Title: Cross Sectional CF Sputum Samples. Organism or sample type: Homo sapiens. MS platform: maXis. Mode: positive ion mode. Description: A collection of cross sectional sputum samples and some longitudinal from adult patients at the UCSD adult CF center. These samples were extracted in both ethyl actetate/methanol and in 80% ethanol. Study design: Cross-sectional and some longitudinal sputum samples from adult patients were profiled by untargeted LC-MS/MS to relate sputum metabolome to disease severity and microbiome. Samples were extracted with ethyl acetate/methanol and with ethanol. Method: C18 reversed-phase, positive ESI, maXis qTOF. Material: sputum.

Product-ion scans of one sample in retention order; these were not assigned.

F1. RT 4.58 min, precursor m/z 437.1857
<110.026, 14>
<134.978, 12>
<136.031, 11>
<148.995, 10>
<157.039, 13>
<164.081, 10>
<206.102, 13>
<219.005, 12>
<234.112, 10>
<241.105, 15>
<357.206, 11>
<419.347, 12>
<427.369, 12>
<437.185, 100>

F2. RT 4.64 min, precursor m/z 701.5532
<86.058, 10>
<184.051, 100>
<185.050, 12>
<217.125, 14>
<255.084, 12>
<286.258, 18>
<341.177, 11>
<369.858, 9>
<386.181, 13>
<387.182, 11>
<512.248, 11>
<545.259, 10>
<659.316, 12>
<701.549, 12>

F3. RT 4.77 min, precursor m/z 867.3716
<120.048, 4>
<143.051, 5>
<148.854, 4>
<226.103, 4>
<437.181, 9>
<438.185, 5>
<453.161, 100>
<454.163, 42>
<455.157, 11>
<455.235, 5>
<541.477, 5>
<611.804, 4>
<746.424, 5>
<762.477, 4>

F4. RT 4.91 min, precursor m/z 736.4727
<143.051, 3>
<184.050, 14>
<289.975, 3>
<316.306, 4>
<317.312, 4>
<321.191, 3>
<322.258, 5>
<323.103, 3>
<323.262, 5>
<341.185, 3>
<437.185, 100>
<438.188, 25>
<439.198, 7>
<647.148, 3>

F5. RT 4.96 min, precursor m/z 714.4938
<99.009, 11>
<131.047, 11>
<183.078, 12>
<184.052, 22>
<201.106, 11>
<264.270, 13>
<279.147, 12>
<282.263, 100>
<283.265, 19>
<300.272, 17>
<343.120, 12>
<415.205, 11>
<437.185, 47>
<438.184, 14>

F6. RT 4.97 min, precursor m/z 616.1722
<101.035, 10>
<133.071, 10>
<262.109, 10>
<264.256, 10>
<337.271, 10>
<369.189, 11>
<437.183, 20>
<557.165, 39>
<557.252, 9>
<558.161, 16>
<560.181, 9>
<591.321, 15>
<614.178, 27>
<616.173, 100>

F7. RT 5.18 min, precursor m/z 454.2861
<46.034, 5>
<49.039, 5>
<95.052, 6>
<97.081, 6>
<98.956, 6>
<111.084, 5>
<140.036, 8>
<151.121, 6>
<154.983, 7>
<282.265, 14>
<283.268, 8>
<313.260, 100>
<314.264, 19>
<451.206, 6>

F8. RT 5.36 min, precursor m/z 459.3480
<93.035, 16>
<115.081, 14>
<143.977, 14>
<176.968, 49>
<190.035, 14>
<194.985, 16>
<263.796, 14>
<269.221, 20>
<295.233, 14>
<312.259, 31>
<337.261, 15>
<417.227, 62>
<418.231, 28>
<459.347, 100>

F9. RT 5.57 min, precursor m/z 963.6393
<142.002, 7>
<229.101, 9>
<317.197, 13>
<341.292, 100>
<341.332, 11>
<342.298, 18>
<452.298, 8>
<482.320, 29>
<483.321, 8>
<504.294, 7>
<670.608, 11>
<672.605, 9>
<725.543, 8>
<806.565, 7>

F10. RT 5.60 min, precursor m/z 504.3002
<120.935, 22>
<139.983, 14>
<149.102, 27>
<165.064, 14>
<176.972, 14>
<181.005, 14>
<194.977, 29>
<294.223, 14>
<341.296, 53>
<342.299, 31>
<443.246, 24>
<461.256, 100>
<462.258, 21>
<504.303, 18>

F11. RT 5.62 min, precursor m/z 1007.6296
<184.051, 8>
<341.293, 29>
<342.297, 12>
<421.264, 3>
<464.305, 17>
<465.310, 4>
<482.319, 100>
<483.321, 32>
<484.321, 5>
<504.304, 4>
<508.299, 3>
<524.366, 26>
<525.368, 9>
<526.293, 9>

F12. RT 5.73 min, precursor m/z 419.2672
<90.943, 6>
<93.035, 6>
<104.999, 7>
<114.927, 8>
<127.006, 9>
<133.033, 7>
<147.096, 7>
<166.956, 8>
<171.037, 9>
<229.128, 7>
<293.119, 11>
<308.891, 9>
<389.473, 6>
<419.268, 100>

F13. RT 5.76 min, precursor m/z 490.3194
<120.934, 15>
<176.969, 46>
<177.972, 11>
<194.976, 12>
<261.125, 10>
<278.191, 12>
<365.290, 12>
<367.308, 20>
<445.260, 100>
<446.263, 44>
<447.275, 67>
<448.279, 28>
<487.374, 17>
<490.316, 12>

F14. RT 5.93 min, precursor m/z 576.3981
<104.074, 25>
<164.127, 13>
<184.050, 100>
<186.052, 11>
<222.197, 10>
<282.255, 11>
<283.248, 11>
<301.125, 11>
<335.240, 10>
<393.326, 18>
<402.396, 11>
<511.283, 10>
<522.374, 11>
<558.419, 12>

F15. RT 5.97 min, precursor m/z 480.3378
<89.022, 14>
<98.950, 14>
<131.047, 14>
<133.057, 17>
<179.065, 14>
<267.087, 13>
<308.319, 100>
<309.320, 26>
<326.327, 25>
<327.335, 13>
<342.291, 13>
<405.056, 13>
<462.321, 19>
<478.326, 16>

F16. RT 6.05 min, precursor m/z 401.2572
<86.062, 6>
<101.010, 6>
<105.036, 7>
<107.050, 7>
<145.072, 6>
<182.154, 6>
<183.008, 7>
<193.856, 8>
<202.227, 6>
<295.281, 7>
<311.284, 14>
<367.328, 8>
<399.300, 100>
<399.341, 12>

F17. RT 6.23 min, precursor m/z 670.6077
<123.051, 5>
<177.092, 6>
<219.155, 9>
<267.107, 26>
<323.173, 46>
<349.202, 6>
<349.245, 4>
<415.166, 11>
<433.176, 12>
<471.229, 8>
<489.238, 8>
<527.303, 8>
<659.378, 5>
<670.609, 100>

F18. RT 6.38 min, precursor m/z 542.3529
<106.002, 11>
<138.077, 11>
<174.043, 11>
<176.968, 30>
<194.981, 23>
<240.103, 10>
<253.194, 10>
<317.315, 12>
<481.292, 15>
<499.308, 100>
<500.311, 40>
<500.382, 13>
<501.321, 22>
<540.551, 11>

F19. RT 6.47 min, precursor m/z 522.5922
<154.983, 2>
<184.050, 2>
<185.055, 2>
<270.302, 4>
<322.154, 2>
<348.351, 20>
<349.354, 8>
<366.361, 6>
<367.360, 4>
<381.314, 3>
<519.260, 2>
<520.185, 2>
<520.572, 10>
<522.592, 100>

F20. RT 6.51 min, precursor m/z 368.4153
<95.010, 10>
<109.062, 10>
<117.036, 8>
<142.042, 9>
<194.166, 8>
<213.090, 8>
<223.117, 9>
<251.116, 7>
<267.106, 8>
<268.280, 7>
<282.345, 11>
<284.142, 11>
<326.295, 8>
<368.414, 100>

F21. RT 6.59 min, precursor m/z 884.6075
<86.061, 5>
<184.053, 19>
<185.049, 5>
<283.005, 4>
<283.248, 4>
<323.193, 4>
<494.555, 9>
<540.521, 4>
<544.545, 5>
<545.296, 4>
<604.522, 5>
<605.550, 6>
<881.696, 5>
<884.608, 100>

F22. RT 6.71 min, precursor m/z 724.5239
<95.049, 19>
<119.054, 23>
<121.069, 28>
<184.050, 100>
<203.161, 30>
<269.210, 17>
<361.264, 64>
<364.252, 17>
<583.502, 25>
<584.507, 18>
<683.246, 19>
<685.437, 72>
<686.439, 41>
<721.592, 20>

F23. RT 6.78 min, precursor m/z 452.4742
<102.056, 6>
<107.029, 6>
<164.093, 7>
<199.218, 6>
<200.183, 22>
<201.183, 7>
<228.148, 7>
<229.216, 9>
<256.247, 9>
<258.250, 6>
<332.208, 6>
<426.744, 6>
<447.274, 7>
<452.477, 100>

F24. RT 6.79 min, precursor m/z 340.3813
<79.981, 14>
<86.056, 14>
<87.061, 15>
<96.042, 15>
<97.069, 14>
<124.968, 32>
<158.068, 15>
<184.048, 79>
<236.225, 26>
<237.225, 20>
<255.105, 15>
<265.254, 14>
<296.135, 23>
<340.384, 100>

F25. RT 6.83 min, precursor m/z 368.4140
<95.048, 8>
<128.035, 12>
<144.066, 9>
<145.071, 10>
<151.084, 8>
<157.074, 8>
<164.869, 8>
<184.048, 8>
<206.093, 8>
<230.120, 9>
<282.288, 8>
<324.314, 16>
<366.403, 9>
<368.415, 100>

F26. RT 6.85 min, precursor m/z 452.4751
<84.088, 11>
<88.034, 9>
<102.060, 11>
<111.011, 10>
<137.100, 9>
<188.009, 72>
<200.183, 13>
<201.179, 9>
<228.212, 11>
<251.164, 9>
<256.243, 11>
<258.162, 9>
<341.347, 9>
<452.476, 100>

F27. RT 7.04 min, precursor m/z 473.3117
<86.987, 12>
<95.048, 14>
<229.080, 12>
<249.047, 34>
<291.121, 16>
<305.116, 48>
<312.267, 14>
<347.165, 19>
<361.181, 100>
<362.187, 17>
<363.181, 14>
<417.243, 30>
<471.354, 20>
<473.311, 23>

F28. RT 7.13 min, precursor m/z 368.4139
<93.033, 4>
<95.048, 5>
<123.082, 5>
<146.188, 5>
<165.075, 4>
<213.102, 4>
<215.129, 5>
<257.144, 5>
<324.307, 8>
<352.343, 22>
<353.347, 5>
<366.249, 5>
<366.395, 4>
<368.413, 100>

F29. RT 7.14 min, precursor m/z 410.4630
<85.072, 3>
<109.072, 5>
<112.983, 3>
<146.975, 3>
<186.198, 10>
<193.173, 3>
<214.228, 5>
<240.957, 3>
<264.248, 3>
<265.273, 3>
<305.271, 2>
<335.411, 3>
<338.367, 3>
<410.462, 100>

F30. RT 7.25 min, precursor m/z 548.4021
<149.036, 7>
<150.060, 7>
<236.222, 9>
<298.336, 11>
<375.928, 7>
<376.383, 100>
<377.387, 31>
<377.434, 7>
<394.395, 14>
<395.402, 12>
<474.369, 17>
<475.361, 12>
<530.389, 14>
<548.409, 11>

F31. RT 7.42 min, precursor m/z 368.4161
<82.026, 8>
<87.065, 13>
<111.023, 8>
<116.918, 8>
<124.054, 8>
<124.909, 10>
<124.978, 12>
<129.074, 8>
<151.048, 10>
<175.115, 10>
<264.125, 8>
<268.310, 10>
<347.242, 9>
<368.415, 100>

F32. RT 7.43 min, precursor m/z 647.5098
<55.946, 9>
<56.934, 9>
<86.058, 9>
<110.041, 9>
<149.034, 9>
<184.050, 100>
<200.016, 9>
<225.087, 9>
<256.982, 8>
<264.253, 36>
<282.264, 13>
<486.263, 9>
<498.166, 9>
<612.577, 9>

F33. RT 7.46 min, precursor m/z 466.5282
<101.927, 8>
<129.074, 11>
<134.980, 9>
<205.999, 10>
<224.101, 9>
<270.300, 11>
<270.843, 8>
<286.169, 10>
<303.180, 8>
<306.759, 8>
<336.038, 8>
<359.171, 9>
<368.022, 8>
<466.525, 100>

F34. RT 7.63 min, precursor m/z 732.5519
<84.006, 10>
<122.058, 10>
<169.033, 12>
<184.050, 100>
<185.057, 16>
<189.069, 9>
<268.720, 10>
<292.082, 9>
<363.001, 11>
<372.951, 9>
<419.254, 10>
<452.810, 9>
<560.850, 10>
<732.550, 22>

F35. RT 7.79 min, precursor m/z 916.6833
<233.000, 77>
<285.158, 69>
<337.085, 61>
<570.856, 70>
<580.797, 76>
<694.373, 88>
<704.815, 70>
<777.780, 62>
<793.622, 62>
<799.782, 62>
<800.727, 71>
<811.462, 100>
<827.881, 66>
<906.947, 67>
